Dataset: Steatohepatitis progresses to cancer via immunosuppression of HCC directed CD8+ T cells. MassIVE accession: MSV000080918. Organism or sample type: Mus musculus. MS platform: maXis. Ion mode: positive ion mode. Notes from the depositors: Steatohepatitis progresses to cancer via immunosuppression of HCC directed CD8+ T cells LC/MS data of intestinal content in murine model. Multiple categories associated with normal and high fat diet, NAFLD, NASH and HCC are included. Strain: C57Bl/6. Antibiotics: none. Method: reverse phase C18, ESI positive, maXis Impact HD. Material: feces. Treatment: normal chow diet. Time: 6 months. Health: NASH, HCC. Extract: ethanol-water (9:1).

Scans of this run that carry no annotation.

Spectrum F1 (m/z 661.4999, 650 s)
Major, above 33% of base peak: 337.2366, 524.4995, 661.4995 | Moderate, 8-33%: 216.0626, 439.1920, 525.5096, 607.3888, 659.4782 | Minor, below 8%: 138.0619, 170.9986, 252.2559, 275.8293, 338.2369, 345.2789, 347.2540, 356.0956, 369.3468, 483.7555, 495.2711, 526.5045, 551.3191, 551.3533

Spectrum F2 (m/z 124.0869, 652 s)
Major, above 33% of base peak: 124.0385, 124.0863 | Moderate, 8-33%: 123.0917 | Minor, below 8%: 123.0446, 123.0626

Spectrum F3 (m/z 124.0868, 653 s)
Major, above 33% of base peak: 124.0871 | Moderate, 8-33%: 123.0583, 123.0915, 124.0389 | Minor, below 8%: 124.1492

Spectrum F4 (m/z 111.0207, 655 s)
Major, above 33% of base peak: 97.0099, 106.0143 | Moderate, 8-33%: 88.0026, 100.0094, 107.0134, 109.0179

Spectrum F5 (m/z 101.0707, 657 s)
Major, above 33% of base peak: 101.0726 | Moderate, 8-33%: 98.0075 | Minor, below 8%: 98.5044

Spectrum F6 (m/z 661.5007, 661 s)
Major, above 33% of base peak: 522.4938, 524.5039, 661.4997 | Moderate, 8-33%: 252.2583, 299.2529, 337.2370, 383.1458, 444.2860, 495.2607, 523.4922, 551.3173, 607.4005, 659.4938 | Minor, below 8%: 102.0771, 239.1958, 363.2546, 439.1958, 447.3072, 503.3275, 517.3752, 564.2354, 623.1486

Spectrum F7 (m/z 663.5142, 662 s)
Major, above 33% of base peak: 524.5042, 661.4956, 663.5112 | Moderate, 8-33%: 337.2325, 495.2651, 496.2645, 522.4465, 522.4865, 523.4919, 551.3255, 552.3301, 608.4225 | Minor, below 8%: 125.0611, 179.1468, 299.2791, 351.2212, 364.2556, 439.1760, 474.3300, 484.2629, 525.5049, 643.4587

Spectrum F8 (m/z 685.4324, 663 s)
Major, above 33% of base peak: 685.4335 | Minor, below 8%: 82.1155, 117.0701, 184.0727, 237.1642, 241.1310, 263.2435, 301.0610, 313.1822, 353.2512, 355.2462, 361.1937, 401.7344, 432.8028, 506.1402, 546.5080, 549.4784, 642.1754, 642.3038, 649.4886, 662.2200, 683.4938

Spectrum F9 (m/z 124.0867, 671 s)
Major, above 33% of base peak: 124.0875 | Minor, below 8%: 80.0486

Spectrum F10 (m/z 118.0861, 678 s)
Major, above 33% of base peak: 118.0869 | Moderate, 8-33%: 116.9699 | Minor, below 8%: 118.0375

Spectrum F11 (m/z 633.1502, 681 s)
Major, above 33% of base peak: 633.1503 | Minor, below 8%: 168.0599, 223.0632, 225.0454, 281.0535, 283.0364, 285.0104, 298.0847, 299.0620, 300.0646, 356.0659, 357.0699, 358.0673, 371.1018, 372.0981, 373.0978, 374.1018, 445.0982, 494.4880, 495.5124, 564.3804, 630.4384

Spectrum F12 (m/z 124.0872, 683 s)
Major, above 33% of base peak: 124.0873 | Moderate, 8-33%: 123.0935, 124.0395 | Minor, below 8%: 123.0529

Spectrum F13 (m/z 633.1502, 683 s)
Major, above 33% of base peak: 633.1494 | Minor, below 8%: 167.0604, 170.0465, 223.0716, 225.0429, 225.0685, 283.0381, 285.0049, 287.0070, 299.0621, 300.0604, 307.1909, 317.0406, 335.1494, 355.0679, 371.0994, 372.1001, 373.0968, 374.1006, 446.1145, 494.4906, 631.4258

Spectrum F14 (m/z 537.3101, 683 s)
Major, above 33% of base peak: 537.3078 | Moderate, 8-33%: 279.1463, 294.2778, 535.3918 | Minor, below 8%: 95.0817, 155.0898, 179.0735, 210.9589, 237.9957, 269.1581, 282.2757, 299.3178, 370.2403, 405.1213, 435.2149, 449.2265, 450.7472, 455.1606, 472.8260, 475.1554, 534.3654, 535.2576

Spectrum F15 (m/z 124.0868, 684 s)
Major, above 33% of base peak: 124.0867 | Minor, below 8%: 116.9619

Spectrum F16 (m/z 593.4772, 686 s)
Major, above 33% of base peak: 593.4743 | Moderate, 8-33%: 257.2117, 299.0639, 321.2388, 590.4692, 591.4581 | Minor, below 8%: 202.1781, 222.0808, 226.2157, 259.1091, 295.2179, 340.0797, 355.0626, 464.3131, 519.3966, 545.1898, 551.6288, 560.5004, 572.4908, 585.4740, 591.1165, 591.3611

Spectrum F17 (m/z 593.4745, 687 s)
Major, above 33% of base peak: 593.4766 | Moderate, 8-33%: 295.2259, 321.2454, 355.0718 | Minor, below 8%: 148.1254, 150.9717, 173.0600, 184.0718, 216.0940, 264.2702, 308.2897, 322.2474, 334.2460, 356.0670, 420.2576, 435.7533, 437.7618, 464.0402, 557.4414, 570.3284, 585.9081, 590.3506

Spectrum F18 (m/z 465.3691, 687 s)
Major, above 33% of base peak: 463.3559, 465.3692 | Moderate, 8-33%: 162.1389, 238.0412, 313.2786, 357.2172, 446.7571, 462.1817 | Minor, below 8%: 132.9953, 154.9629, 162.9990, 176.0690, 180.0772, 244.9321, 251.0922, 319.0699, 339.3361, 365.8790, 368.3496, 391.1851, 463.2458, 463.3170

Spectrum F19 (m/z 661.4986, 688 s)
Major, above 33% of base peak: 661.5039 | Moderate, 8-33%: 607.3907 | Minor, below 8%: 87.0473, 165.1512, 210.1524, 216.9223, 268.2682, 303.2128, 378.2416, 385.1800, 420.3138, 434.2429, 495.2531, 496.2658, 522.8294, 523.4677, 538.4496, 541.6481, 608.4016, 625.4909, 645.4929, 659.4833

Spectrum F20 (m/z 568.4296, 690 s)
Major, above 33% of base peak: 568.4246 | Moderate, 8-33%: 83.0861, 121.1012, 135.1167, 145.1002, 159.1170, 161.0967, 187.1481, 211.1470, 264.2670, 476.3662 | Minor, below 8%: 109.1026, 119.0800, 146.1061, 171.1186, 191.1412, 219.1129, 225.1257, 226.9583, 310.3089, 362.2544, 477.3626

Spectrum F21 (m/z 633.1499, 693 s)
Major, above 33% of base peak: 633.1514 | Moderate, 8-33%: 494.4858, 631.4092, 631.4595 | Minor, below 8%: 101.0685, 170.9946, 176.1078, 184.0739, 202.1200, 223.0713, 227.0395, 297.9625, 298.1076, 298.1507, 335.1531, 357.0623, 361.0188, 368.9854, 493.3360, 495.4996, 589.1957, 591.0354

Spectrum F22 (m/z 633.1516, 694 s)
Major, above 33% of base peak: 633.1462 | Moderate, 8-33%: 494.5085, 631.4452 | Minor, below 8%: 119.0871, 123.1178, 212.0138, 216.9230, 228.0435, 320.1618, 323.1707, 361.0233, 417.2393, 426.0546, 447.1167, 452.2615, 458.3611, 463.2580, 494.4220, 498.7348, 500.9943, 549.2899, 630.8359

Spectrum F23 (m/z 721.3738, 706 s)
Major, above 33% of base peak: 101.0708 | Moderate, 8-33%: 184.0721, 577.5186, 578.5137, 685.4349, 719.3818 | Minor, below 8%: 117.0923, 261.2536, 292.3127, 306.2848, 339.2984, 347.0360, 385.0824, 526.8531, 594.5291, 599.1929, 658.4531, 675.2776, 676.3809, 683.2230, 717.5612, 719.5787

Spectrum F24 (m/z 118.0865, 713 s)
Major, above 33% of base peak: 118.0856 | Moderate, 8-33%: 116.9710, 117.9590 | Minor, below 8%: 117.9815, 118.1236

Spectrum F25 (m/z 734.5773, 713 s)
Major, above 33% of base peak: 184.0724, 572.5267, 573.5303 | Moderate, 8-33%: 201.0269, 252.2699, 282.2750, 300.2935, 301.2925, 433.2310, 536.5085, 554.5041, 555.5202, 730.5220, 731.5317, 732.5645 | Minor, below 8%: 149.1315, 314.2728, 318.3068, 356.1693, 563.3803, 591.5297, 591.5662

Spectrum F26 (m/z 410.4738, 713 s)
Major, above 33% of base peak: 410.4747 | Moderate, 8-33%: 205.1304, 232.0852, 368.2851 | Minor, below 8%: 144.0807, 151.1463, 179.0133, 271.9801, 274.8058, 328.2229, 357.2121, 361.1921, 367.8581, 408.1649, 408.2289

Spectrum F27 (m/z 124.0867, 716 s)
Major, above 33% of base peak: 124.0867 | Moderate, 8-33%: 123.0904, 124.0391

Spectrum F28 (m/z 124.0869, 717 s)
Major, above 33% of base peak: 124.0867 | Minor, below 8%: 107.0630

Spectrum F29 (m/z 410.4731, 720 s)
Major, above 33% of base peak: 410.4727 | Minor, below 8%: 125.1356, 213.1833, 240.2621, 250.9309, 276.0493, 299.1206, 309.8176, 317.2384, 320.3310, 359.1824, 367.1835, 372.1902, 373.2845, 399.3393, 407.1021, 408.2052

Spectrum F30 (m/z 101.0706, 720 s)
Major, above 33% of base peak: 101.0718 | Moderate, 8-33%: 98.0084

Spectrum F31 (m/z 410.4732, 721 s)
Major, above 33% of base peak: 410.4734 | Moderate, 8-33%: 246.0678, 363.9920, 388.7706 | Minor, below 8%: 141.1485, 147.1098, 176.0292, 185.0155, 186.2185, 187.0031, 202.9589, 212.8567, 336.7205, 351.1083, 395.2266

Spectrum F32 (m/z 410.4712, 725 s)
Major, above 33% of base peak: 410.4743 | Moderate, 8-33%: 131.0894, 184.0768, 215.9596, 242.2794, 285.1346, 301.1386, 326.1948, 340.1559, 357.7013, 387.7487, 388.2357, 396.7472 | Minor, below 8%: 185.9455, 186.2172, 214.0521, 242.9038, 341.1717, 388.7560, 397.2474, 398.2593, 404.1388

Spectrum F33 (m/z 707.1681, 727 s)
Major, above 33% of base peak: 707.1680 | Minor, below 8%: 223.0639, 224.0672, 225.0414, 227.0410, 285.0175, 297.0858, 298.0828, 299.0650, 300.0656, 301.0591, 355.0755, 356.0708, 357.0642, 371.0999, 372.0949, 373.1013, 430.0951, 447.1188, 448.1165, 481.3959, 564.5203

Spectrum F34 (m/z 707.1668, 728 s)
Major, above 33% of base peak: 707.1674 | Minor, below 8%: 223.0606, 224.0624, 225.0441, 280.3011, 287.0042, 297.0956, 298.0783, 299.0595, 300.0641, 355.0646, 357.0654, 360.0275, 371.1033, 372.1045, 373.0964, 374.1011, 431.0840, 447.1154, 566.5508, 703.5751, 703.7983

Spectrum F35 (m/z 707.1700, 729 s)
Major, above 33% of base peak: 707.1686 | Minor, below 8%: 184.0762, 208.0325, 223.0651, 282.0467, 299.0577, 301.0599, 355.0677, 356.0518, 359.0405, 371.1039, 373.0995, 374.0941, 446.1181, 447.1170, 465.1299, 563.5150, 566.5535, 567.5535, 591.2216, 704.4983, 704.5684

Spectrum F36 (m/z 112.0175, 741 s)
Major, above 33% of base peak: 88.0035, 97.0099, 98.0087, 100.0109, 106.0140, 109.0170 | Moderate, 8-33%: 99.0032, 110.0083

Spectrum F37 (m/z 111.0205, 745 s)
Major, above 33% of base peak: 97.0103, 106.0125 | Moderate, 8-33%: 78.9993, 88.0037, 100.0112, 107.0111, 109.0165, 109.1267, 111.0203

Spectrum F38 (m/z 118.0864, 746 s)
Major, above 33% of base peak: 118.0863 | Moderate, 8-33%: 116.9718 | Minor, below 8%: 117.9676

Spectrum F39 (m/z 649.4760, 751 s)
Major, above 33% of base peak: 649.4741 | Moderate, 8-33%: 510.4739, 647.4383 | Minor, below 8%: 117.9514, 133.9735, 164.9189, 206.1465, 216.9582, 244.1717, 254.9557, 256.9549, 285.2415, 326.2007, 432.7643, 509.4564, 562.4416, 568.2031, 603.8244, 619.4548, 631.4531, 646.4040, 647.1525

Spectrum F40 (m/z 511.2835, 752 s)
Major, above 33% of base peak: 142.9381, 511.2792 | Moderate, 8-33%: 124.0855, 135.1183, 144.9325, 160.9495 | Minor, below 8%: 109.1044, 142.1464, 146.9392, 172.0823, 195.0051, 200.0650, 282.2837, 306.8816, 342.7624, 359.7082, 364.7924, 406.1779, 472.6919, 508.4304, 508.5699, 509.5587

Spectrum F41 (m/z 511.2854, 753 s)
Major, above 33% of base peak: 142.9393 | Moderate, 8-33%: 142.9075, 353.3222 | Minor, below 8%: 101.0703, 144.9325, 152.0444, 160.9540, 188.9673, 226.9517, 227.0725, 239.0364, 251.0652, 264.8562, 456.2261, 469.3292, 508.2950, 508.3959, 508.5839, 509.3416, 509.4596, 509.5460, 509.5776

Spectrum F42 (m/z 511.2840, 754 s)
Major, above 33% of base peak: 142.9394, 511.2896 | Moderate, 8-33%: 184.8903, 226.9581, 508.5745 | Minor, below 8%: 110.8917, 133.0874, 144.9313, 193.0289, 198.0778, 202.1329, 206.8802, 253.1352, 256.2735, 282.2733, 290.7888, 319.1838, 337.2747, 468.2549, 487.0363, 509.2909, 509.5430

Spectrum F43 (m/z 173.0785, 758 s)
Major, above 33% of base peak: 173.0786 | Moderate, 8-33%: 130.0602, 156.0785 | Minor, below 8%: 150.9971

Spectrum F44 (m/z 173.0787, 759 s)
Major, above 33% of base peak: 173.0781 | Moderate, 8-33%: 130.0616 | Minor, below 8%: 133.9296

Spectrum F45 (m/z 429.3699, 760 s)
Major, above 33% of base peak: 85.1017, 149.0966, 165.0947, 177.1710, 178.0990, 205.1234 | Moderate, 8-33%: 135.1225, 163.1084, 175.1171, 177.0887, 185.1139, 186.0869, 191.1086, 214.1379, 228.9550, 247.1613, 261.1964, 277.2881, 315.2450, 388.7734, 415.7660, 427.3127

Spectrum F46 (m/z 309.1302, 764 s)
Major, above 33% of base peak: 309.1290 | Moderate, 8-33%: 158.9613, 226.9564, 239.1574, 240.9070, 243.8441, 263.2345, 291.1547, 307.1245 | Minor, below 8%: 175.0284, 254.1259, 307.1880

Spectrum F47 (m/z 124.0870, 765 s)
Major, above 33% of base peak: 124.0877 | Minor, below 8%: 123.0964, 124.0350, 124.3326

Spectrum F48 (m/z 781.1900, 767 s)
Major, above 33% of base peak: 781.1888 | Minor, below 8%: 101.0690, 184.0714, 223.0678, 225.0447, 297.0883, 299.0617, 301.1227, 355.0497, 356.0689, 357.0815, 361.0210, 371.0788, 372.1003, 373.1065, 374.0982, 521.1368, 618.7420, 749.1579, 751.0119, 763.0483, 777.5863

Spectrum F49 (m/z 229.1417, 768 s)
Major, above 33% of base peak: 229.1431 | Moderate, 8-33%: 82.9999, 163.9650 | Minor, below 8%: 119.9756, 141.9842, 145.9538, 159.9641, 181.9716, 184.8931, 186.9850, 188.9732, 189.1129, 193.1248, 213.9856

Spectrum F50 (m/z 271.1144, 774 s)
Major, above 33% of base peak: 271.1156 | Moderate, 8-33%: 175.1276, 186.1035, 215.1127, 225.0332 | Minor, below 8%: 152.0817, 254.1342, 255.1492

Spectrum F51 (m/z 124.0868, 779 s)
Major, above 33% of base peak: 124.0872 | Minor, below 8%: 87.0570

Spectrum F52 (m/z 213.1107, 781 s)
Major, above 33% of base peak: 213.1131 | Moderate, 8-33%: 173.0600

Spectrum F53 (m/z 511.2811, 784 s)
Major, above 33% of base peak: 142.9378 | Moderate, 8-33%: 101.0675, 140.9882, 149.1354, 182.9657, 216.9180, 222.1207, 246.0856, 256.2590, 282.8092, 340.9690, 342.7778, 378.8529, 422.2340, 464.1618, 474.4838, 485.3499, 495.1376, 508.5313, 508.5923, 509.3572, 509.5714

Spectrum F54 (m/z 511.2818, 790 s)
Major, above 33% of base peak: 142.9404 | Moderate, 8-33%: 131.0677, 135.0027, 144.9335, 175.0022, 201.1228, 284.8211, 340.9586, 487.8088, 489.8074, 491.7895, 492.4802, 508.0800, 508.3878, 508.4330, 508.5632, 509.0796, 509.1961, 511.2868 | Minor, below 8%: 160.9497, 184.8897, 509.4816

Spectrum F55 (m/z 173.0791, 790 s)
Major, above 33% of base peak: 173.0776 | Moderate, 8-33%: 154.1278

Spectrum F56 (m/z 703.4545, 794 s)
Major, above 33% of base peak: 703.4534 | Minor, below 8%: 272.1990, 277.1570, 279.1163, 339.2930, 364.2569, 392.7579, 427.2510, 437.1909, 468.4102, 473.3701, 489.6534, 538.2880, 561.5008, 567.3463, 669.4861, 681.4253, 699.8676, 699.9745, 700.5044, 701.4135, 701.4926

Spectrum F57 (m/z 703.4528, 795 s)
Major, above 33% of base peak: 703.4509 | Minor, below 8%: 83.0620, 191.1870, 226.9520, 256.9608, 299.0644, 299.1453, 313.2682, 339.2745, 340.2980, 364.2552, 391.2588, 438.9091, 561.4803, 577.4424, 625.9286, 654.1536, 687.5098, 698.4767, 699.4910, 700.4796, 701.5428

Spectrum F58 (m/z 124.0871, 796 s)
Major, above 33% of base peak: 124.0866 | Minor, below 8%: 83.0618

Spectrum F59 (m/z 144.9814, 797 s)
Major, above 33% of base peak: 121.9667, 144.9812 | Moderate, 8-33%: 104.0451 | Minor, below 8%: 74.9366, 104.0666, 104.9474, 119.9731, 121.9390, 123.9643

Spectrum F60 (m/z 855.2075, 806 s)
Major, above 33% of base peak: 855.2093 | Minor, below 8%: 119.0860, 184.8868, 219.8047, 223.0650, 355.0629, 359.0276, 371.0912, 373.1006, 447.8573, 448.1122, 514.5609, 686.4662, 698.3914, 839.5638, 848.2056, 851.2445, 851.3467, 851.5881, 852.2510, 852.3069, 853.2139
